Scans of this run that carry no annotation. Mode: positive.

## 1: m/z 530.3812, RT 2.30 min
strong (>30%): 527.3806 530.3784 492.3454
medium (5-30%): 471.3039 184.0718 509.3676 186.0786 185.0751
weak (<5%): 522.3609 104.1074 427.2792 341.3005 433.2715 475.3779 274.2733 187.0793 161.0158

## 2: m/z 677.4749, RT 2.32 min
strong (>30%): 577.4799 589.4266 595.4913 559.4726 525.3694
medium (5-30%): 391.3578 487.2777 562.3286 435.3481 575.4709 405.3732 279.2304 546.3521 612.5128 589.3287 593.4801 184.0687 617.1816 421.3658
weak (<5%): 541.4664 403.3576 447.3909 524.3751 524.3555 557.4598 375.3606 477.3968 449.2592 417.3405 263.2355 507.3650 297.2397 531.4742 552.3627 523.4510 610.3237

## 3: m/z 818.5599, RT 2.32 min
strong (>30%): 818.5565
medium (5-30%): 677.4792 577.4802 589.4313 595.4893 559.4736 525.3760 487.2795 546.3560
weak (<5%): 617.1813 279.2287 435.3417 612.5297 391.3613 589.3198 524.3692 562.3288 593.4705 562.3085 562.3577 506.3007 575.4772 405.3709 612.5005 575.4489 477.3913 503.2585 677.4119 610.4328 421.3547 184.0705 541.4822 612.3801 449.2492 375.3697 311.2466

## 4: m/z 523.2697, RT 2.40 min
strong (>30%): 496.4212 283.1732
medium (5-30%): 479.3951 523.2761 496.3400
weak (<5%): 184.0730 59.0619 177.1113 505.4201 133.0856 403.2116 482.3195 239.1473 341.3058

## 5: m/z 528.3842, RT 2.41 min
strong (>30%): 528.3812 496.4205 523.2778 523.3468
medium (5-30%): 283.1747 479.3947 524.3704 496.3412 523.4326 184.0722 505.4283 186.0762 510.3749 185.0751
weak (<5%): 403.2200 523.3999 511.3383 187.0802 175.1311 463.3063 481.2388 511.3714 469.4105 523.2026 459.4205 235.1493 233.1736 482.3336 478.3294 467.2330 203.1272 188.0813 510.3548 505.3443 487.2160 479.4370

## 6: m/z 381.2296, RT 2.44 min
strong (>30%): 339.2209
medium (5-30%): 321.2112 357.2306
weak (<5%): 340.2225 353.2396 362.2374 102.1274 379.2503 363.3210

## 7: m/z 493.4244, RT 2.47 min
strong (>30%): 239.1485 452.3966 435.3712
medium (5-30%): 493.4184 133.0870 300.2872
weak (<5%): 59.0625 177.1112 476.2988 195.1171 151.0955 433.1457 221.1349 195.1292

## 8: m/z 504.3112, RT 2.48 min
strong (>30%): 501.3762
medium (5-30%): 504.3039 461.2635 452.3968
weak (<5%): 435.3723 493.3476 239.1497 443.2557 493.4308 341.3056

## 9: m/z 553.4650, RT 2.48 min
strong (>30%): 550.3886
medium (5-30%): 184.0725 501.3769 532.3796 504.3078
weak (<5%): 461.2654 533.2834 493.3484 59.0621 548.6335 367.3189

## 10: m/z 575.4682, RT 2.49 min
strong (>30%): 572.3693 550.3837 553.2532 513.2932
medium (5-30%): 575.4695 501.3837
weak (<5%): 279.1563 280.1628 557.4625 149.0237 425.3278 532.3761 367.3188 146.9801 205.0840 504.2949 419.1805 539.4476 184.0714 553.3896 461.2726 504.3191 206.0899 469.2646 493.3513 553.4516 553.4700 389.3476 570.5433 299.1505

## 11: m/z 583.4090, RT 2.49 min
strong (>30%): 219.1740
medium (5-30%): 572.3685 550.3851 553.2548 513.2921
weak (<5%): 575.4644 163.1101 525.3748 203.1421 566.3578 557.4588

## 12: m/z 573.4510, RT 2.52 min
strong (>30%): 327.2281 339.2209
medium (5-30%): 327.0775 514.3027 321.2029 327.1774 357.2275 310.2277
weak (<5%): 555.4510 233.0309 321.2211 338.1519 327.0018 174.9905 279.2213 321.2426 327.3133 362.2446 250.9932 327.1320 381.2606 514.2720 153.0789 425.3318 353.2404 339.2498 327.1416 300.1658 298.2127

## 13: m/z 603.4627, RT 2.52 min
strong (>30%): 339.2160 327.2280 603.4645 573.3732 321.2095
medium (5-30%): 573.4461 573.4759 327.0760 514.3079 310.2321 357.2296 327.1392 537.4291
weak (<5%): 555.4431 513.3008 327.1894 327.3014 568.4126 573.4130 59.0620 251.0392 338.1414 353.2335 573.3112 321.2704 573.2939 573.5117 174.9885 233.0398 184.0667 327.0048 277.2138 403.2234 379.2595 371.2480 362.2339

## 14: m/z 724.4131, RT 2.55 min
strong (>30%): 724.4101 695.3597
medium (5-30%): 88.1127
weak (<5%): 722.1025

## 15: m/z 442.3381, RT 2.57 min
strong (>30%): 413.3235
medium (5-30%): 391.3413 408.3672 195.1232 425.3094 442.3334
weak (<5%): 413.2692 175.1306 59.0511 340.2189 269.2237 382.2500 177.1101 389.3252 117.0927 233.1711

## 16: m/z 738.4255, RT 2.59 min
strong (>30%): 738.4230 675.2646
medium (5-30%): 102.1280 589.3273 577.4838 637.3054 595.4946 559.4697 531.2721 581.2473 612.5225
weak (<5%): 279.2338 102.0907 435.3466 405.3692 101.1071 297.2435 675.4829 525.1766 391.3572 315.2573 589.4307 523.4449 393.3738 299.2568 375.3664 675.4128 696.3681 541.4578 673.1125

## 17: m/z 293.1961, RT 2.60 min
strong (>30%): 273.1712 273.1582
medium (5-30%): 133.0637 171.1109 123.1161 273.2079 101.0612 59.0700
weak (<5%): 238.1840 149.0242 127.0847 59.0484 57.0717

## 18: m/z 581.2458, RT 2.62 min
strong (>30%): 581.2435 538.3855
medium (5-30%): 525.1807 337.0241 184.0718 393.0872
weak (<5%): 440.3017 469.1196 520.3780 521.4191 503.4074 147.1166 239.0457 391.2870 521.3264 295.1095 273.1689 413.0621 227.0476

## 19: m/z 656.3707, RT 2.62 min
strong (>30%): 639.3118 583.2493
medium (5-30%): 582.2482 637.3062 527.1874 581.2454
weak (<5%): 638.3101 526.1840 525.1802 337.0230 393.0844 394.0899 654.3273 395.0926

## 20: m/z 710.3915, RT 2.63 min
strong (>30%): 639.3146 583.2513 710.3950
medium (5-30%): 582.2444 527.1868 659.2897 526.1843 637.3052 656.3410 581.2454
weak (<5%): 74.0970 394.0889 525.1782 337.0221 338.0274 395.0887 471.1257 638.3147 393.0882 339.0301 470.1191

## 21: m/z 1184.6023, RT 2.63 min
strong (>30%): 531.2752 1184.6053
medium (5-30%): 548.3026 710.3947 637.3058 639.3116 583.2484 397.2024
weak (<5%): 532.2759 654.3328 411.1806 119.0850 307.1176 659.2878 263.1277 582.2466 527.1841

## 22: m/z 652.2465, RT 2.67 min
strong (>30%): 618.4783 635.2889
medium (5-30%): 618.3790
weak (<5%): 618.1728 339.2460 337.2322 340.2527 338.2361 618.1943 531.2728

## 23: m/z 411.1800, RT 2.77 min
strong (>30%): 411.1845 328.2234 133.0653
medium (5-30%): 346.2343 59.0630 327.2228 370.2384 345.2275 132.1386 310.2144 393.3499 394.3469 351.2267 379.3124 388.2325
weak (<5%): 277.1095 393.3764 394.2509 393.2566 175.1389 133.1419 329.2401 297.0623 361.3137 204.1337 388.2781 329.1671 369.2288 301.1480 360.2473 197.1307 119.0837 133.0938 376.3263 369.2004 351.2555

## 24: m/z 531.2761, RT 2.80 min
strong (>30%): 531.2738 119.0852
medium (5-30%): 466.3297 133.0641 294.3155 397.1975 263.1283 411.1795 307.1172
weak (<5%): 312.3259 448.3194 149.0236 235.1470 391.2853 301.1415 243.0989 135.0805 366.2629 392.2943 279.1227 237.1623 466.3941 261.1108 431.3535 117.0699 279.1607 199.1099 167.0327 529.5911 277.1075 253.1542 337.2109 129.0545 111.0444

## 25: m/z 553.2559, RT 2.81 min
strong (>30%): 553.2560 538.3873 531.2752
medium (5-30%): 184.0730
weak (<5%): 520.3781 466.3270 419.1823 397.2015 263.1302 411.1792 551.4981 307.1163 294.3145 503.4087 448.3195 521.4160 538.2861 355.3267

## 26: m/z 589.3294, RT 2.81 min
strong (>30%): 553.2564 589.3284 59.0629 538.3871
medium (5-30%): 531.2766
weak (<5%): 419.1808 520.3743 466.3316 184.0722

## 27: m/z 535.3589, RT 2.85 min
strong (>30%): 367.2693 384.3333
medium (5-30%): 384.2961 302.1434 384.2406 331.2079 518.4322 475.2976 233.1716 175.1306 363.1741
weak (<5%): 349.3039 59.0628 388.3313 337.2097 367.3191 291.2223 518.4528 280.2323 238.1863 517.4631 517.3530 517.4276 251.1806 237.1865 419.2418 499.4476 367.3575 518.2402 279.2361 307.1133 301.1363 384.1640 257.0969 419.2266 119.0843

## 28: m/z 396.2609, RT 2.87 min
strong (>30%): 383.3293 301.1401
medium (5-30%): 357.2982 396.2578 265.2511 339.2905 247.2467 101.0592 374.3006 374.2085 159.1059 374.3587 374.3315 247.2306 383.2094
weak (<5%): 157.1016 283.2653 365.3473 379.2261 351.2228 135.1274 149.1344 131.0762 382.1044 383.2330 379.2489 374.2473 232.1657 357.3365 325.2964 153.1348 151.1519 236.2134 88.1147 383.1595 118.1211

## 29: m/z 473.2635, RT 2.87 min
strong (>30%): 383.3343 473.2639 59.0621 396.2575
medium (5-30%): 301.1412 339.2928 357.2990 265.2546 419.3470 374.3098 396.3484 247.2408 149.0230 419.3807 383.2994 396.2854 383.2460
weak (<5%): 419.2218 374.3683 374.2329 419.1914 88.1100 217.1462 419.3137 383.2770 419.2688 223.0799 365.3160 401.3436 195.0642 419.2909 301.1740 396.2084 456.3860 374.3299 430.3048

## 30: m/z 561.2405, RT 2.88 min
strong (>30%): 561.2368
medium (5-30%): 473.2660 473.3626 383.3300
weak (<5%): 301.1430 265.2505 339.2904 396.2636 473.4103 357.3063 374.3096 543.4847 419.2561 525.4851 419.3147 374.2140 357.2866 59.0610 374.3329 383.2715 419.3387 419.2923 383.2380 374.3473 502.3059 211.1026 339.3111 396.3560 88.1131 396.2992 406.3368 401.3323 383.1597 361.3008 357.3292 283.2715

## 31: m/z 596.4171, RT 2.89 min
strong (>30%): 575.4686 557.4601 561.2402 561.4885 403.3570 592.4836 596.4239
medium (5-30%): 543.4822 539.4471 433.1545 579.5055 279.2336 561.4040 534.3557 137.0601 521.4401 377.0876 473.3558 592.3331 578.4942 473.2616 383.3268 543.3714 592.4209
weak (<5%): 389.3406 592.3743 475.3749 441.3776 461.3717 189.1108 387.3715 560.4818 561.3646 574.4599 525.4669 291.2263

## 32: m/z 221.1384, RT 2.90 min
strong (>30%): 195.0179 158.0126 176.0185 62.9866 140.0002
medium (5-30%): 195.0494 59.0613 103.0576 57.0757 200.1309 140.0136
weak (<5%): 121.0651

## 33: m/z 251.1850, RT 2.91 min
strong (>30%): 149.0233 59.0526 59.0638 158.0138 195.0509
medium (5-30%): 161.0948 251.1833 152.0640 221.1508 140.0019 117.0908 128.0577 221.0889 121.0286 193.1524 177.0401 205.1487 84.0788 221.1120 221.1770
weak (<5%): 163.1159

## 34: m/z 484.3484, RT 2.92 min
strong (>30%): 335.1252 273.1693
medium (5-30%): 484.3499 357.1800 467.3269 133.0619 357.2933 317.1877 175.1389 265.2471 357.2296 333.1941 275.1745 357.2065 357.3153 339.2795 335.2160 281.2461 273.1215 317.1754 335.2484 317.1141 135.1190 283.2602
weak (<5%): 339.2929 255.2214 163.1474 251.1788 215.1761 357.1604 335.2652 300.2683 292.9831 246.2363 101.0572 173.1308

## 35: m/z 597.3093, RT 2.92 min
strong (>30%): 539.2537 597.3082
medium (5-30%): 59.0624 159.0795 556.4383 483.1926 556.2767 335.1237 299.2587 556.3883 231.0751
weak (<5%): 175.0140 273.1667 484.3521 371.2335 373.0981 253.1247 317.2657 281.2491 562.5031 556.3094 484.3201 455.1445 579.4891 556.4940 556.3583 579.5178 484.2555 562.4802 131.0845 467.3207 317.2794 335.2645 357.2840 175.1434 537.3432

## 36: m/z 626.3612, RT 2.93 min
strong (>30%): 617.4744 626.3633
medium (5-30%): 299.2577 317.2685 597.3156 281.2486 88.1121 539.2603 597.4534 597.5077 579.5050 614.4291 337.2346 597.4312
weak (<5%): 263.2381 614.5466 556.4447 617.1979 561.4805 245.2281 617.3796 561.5049 597.3436 579.4816 335.2192 339.2531 556.2882 614.4785 580.4975 433.3625 419.3695 614.5141 617.3459 179.1388 319.2330

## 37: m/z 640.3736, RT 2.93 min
strong (>30%): 617.4776 626.3608
medium (5-30%): 597.3109 317.2679 299.2578 281.2490 597.4556 579.4954 614.4450 617.1806 614.5413 597.5190 640.3791 263.2384 539.2665 617.3472
weak (<5%): 597.4944 591.4622 102.1285 339.2505 561.4896 539.2403 562.4902 483.1989 245.2329 337.2315 561.4606 617.4180 617.2197 336.1279 279.2292 556.4376 626.3055 626.4244 579.5358 556.3919

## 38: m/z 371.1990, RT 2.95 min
strong (>30%): 59.0620 371.2036
medium (5-30%): 129.0556 354.1720 353.3225 88.1129
weak (<5%): 157.0896 285.0053 147.0690 354.3451 147.0581 355.0570 253.3017 268.9910 128.9492 355.2140 259.1842 101.0608 139.1131 184.9641 181.1202 57.0721 303.0194 137.1383 241.1905 151.1056

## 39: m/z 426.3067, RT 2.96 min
strong (>30%): 426.3057 409.2816 371.2029
medium (5-30%): 101.0604 371.2628 391.3712 371.3253 371.3068 391.3521 371.1617 371.2440 355.2100 59.0513 175.1325
weak (<5%): 371.1303 203.1251 285.0107 409.2338 371.2893 371.3806 87.0450 354.3441 217.1458 409.3616 259.1881 159.1015 59.0635 408.3976 131.0671 409.3790 147.0676 354.2397 159.0673 149.1288 268.9767 355.0663

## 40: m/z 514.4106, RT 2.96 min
strong (>30%): 426.3065 514.4095 409.2787
medium (5-30%): 371.2019 497.3897 171.0262 426.3664 391.3625 125.0231 227.0912 479.3805 247.1304 371.2597 433.4045 371.3165 461.4047 441.3184 409.3594 408.3974 409.3818 181.0851
weak (<5%): 175.1300 435.3829 426.4137 113.0604 209.0842 426.2249 471.2866 165.0906 371.1612 281.2542 451.3817 373.3508 147.1149 461.3833 329.2151

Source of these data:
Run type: pooled QC
Method: QTOF positive mode
Study: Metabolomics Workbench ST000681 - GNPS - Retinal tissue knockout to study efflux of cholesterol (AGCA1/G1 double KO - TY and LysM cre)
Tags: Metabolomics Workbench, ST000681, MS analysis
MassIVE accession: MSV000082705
